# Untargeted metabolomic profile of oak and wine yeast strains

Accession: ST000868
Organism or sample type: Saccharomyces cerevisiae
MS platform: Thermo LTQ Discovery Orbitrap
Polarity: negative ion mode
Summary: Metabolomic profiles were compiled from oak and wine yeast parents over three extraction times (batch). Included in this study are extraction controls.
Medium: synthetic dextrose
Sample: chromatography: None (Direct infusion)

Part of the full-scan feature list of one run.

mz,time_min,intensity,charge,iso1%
655.383,0.51,9.3e4,-,-
656.226,0.51,3.0e5,-,-
656.493,0.51,1.6e5,-,-
164.076,0.51,1.0e5,-,-
164.095,0.51,7.8e4,-,-
72.918,0.51,7.6e4,-,-
72.934,0.51,6.0e4,-,-
72.928,0.51,5.5e4,-,-
656.351,0.52,4.1e5,-,-
656.425,0.52,2.7e5,-,-
656.525,0.52,1.2e5,-,-
164.052,0.52,8.9e4,-,-
72.926,0.52,5.0e4,-,-
164.072,0.52,4.2e4,-,-
164.027,0.53,1.1e5,-,-
164.043,0.53,8.3e4,-,-
72.906,0.53,6.1e4,-,-
655.777,0.54,4.6e5,-,-
163.953,0.54,1.1e5,-,-
72.873,0.54,9.1e4,-,-
195.682,0.54,5.1e4,-,-
163.926,0.54,4.8e4,-,-
78.959,0.54,3.5e4,-,-
137.027,0.54,2.7e4,-,-
655.671,0.55,1.9e5,-,-
655.613,0.55,1.3e5,3,176
656.125,0.55,4.4e5,-,-
656.070,0.55,3.4e5,-,-
656.182,0.55,2.3e5,-,-
164.003,0.55,7.9e4,-,-
163.946,0.55,7.6e4,-,-
164.060,0.56,1.1e5,-,-
164.036,0.56,1.1e5,-,-
655.856,0.57,4.6e5,2,100
656.502,0.58,2.1e5,-,-
163.997,0.58,6.7e4,-,-
72.920,0.58,6.1e4,-,-
72.928,0.59,7.4e4,-,-
164.117,0.59,7.3e4,-,-
164.101,0.59,6.4e4,-,-
72.934,0.59,5.3e4,-,-
72.941,0.59,4.6e4,-,-
72.930,0.59,4.6e4,-,-
72.945,0.59,4.6e4,-,-
72.937,0.59,4.5e4,-,-
656.959,0.59,3.3e4,-,-
72.944,0.59,3.0e4,-,-
656.101,0.59,4.1e5,2,44
655.891,0.59,2.7e5,-,-
337.205,0.59,5.8e4,-,-
164.092,0.59,5.3e4,-,-
72.943,0.59,2.8e4,-,-
655.508,0.60,3.1e5,-,-
655.809,0.60,2.6e5,-,-
163.896,0.60,8.0e4,-,-
655.425,0.60,7.6e4,-,-
163.887,0.60,5.5e4,-,-
115.077,0.60,3.6e4,-,-
72.846,0.61,3.8e4,-,-
326.625,0.61,3.3e4,-,-
656.674,0.62,1.5e5,-,-
164.067,0.62,8.7e4,-,-
164.062,0.62,8.6e4,-,-
164.111,0.62,5.0e4,-,-
656.304,0.63,2.7e5,-,-
164.077,0.63,6.6e4,-,-
72.924,0.63,5.1e4,-,-
395.247,0.63,4.5e4,-,-
104.044,0.63,2.4e4,-,-
679.546,0.63,5.2e4,-,-
785.778,0.63,4.7e4,-,-
171.139,0.63,3.6e4,-,-
357.210,0.63,3.5e4,-,-
656.077,0.64,3.7e5,-,-
326.580,0.64,1.9e5,-,-
656.183,0.65,2.6e5,-,-
141.090,0.65,3.6e4,-,-
78.959,0.65,3.6e4,-,-
164.010,0.66,1.0e5,-,-
164.006,0.66,7.8e4,-,-
164.043,0.66,7.7e4,-,-
164.055,0.66,7.2e4,-,-
164.070,0.66,6.4e4,-,-
164.023,0.66,6.0e4,-,-
72.913,0.66,5.1e4,-,-
93.035,0.66,3.5e4,-,-
163.980,0.67,1.0e5,-,-
656.036,0.68,3.0e5,-,-
326.613,0.68,1.8e5,-,-
94.981,0.68,4.6e4,-,-
655.468,0.68,6.6e4,-,-
72.841,0.69,3.7e4,-,-
656.453,0.71,1.6e5,-,-
655.640,0.72,3.2e5,-,-
655.521,0.72,2.7e5,-,-
655.427,0.72,1.9e5,-,-
72.851,0.72,6.1e4,-,-
163.889,0.72,5.0e4,-,-
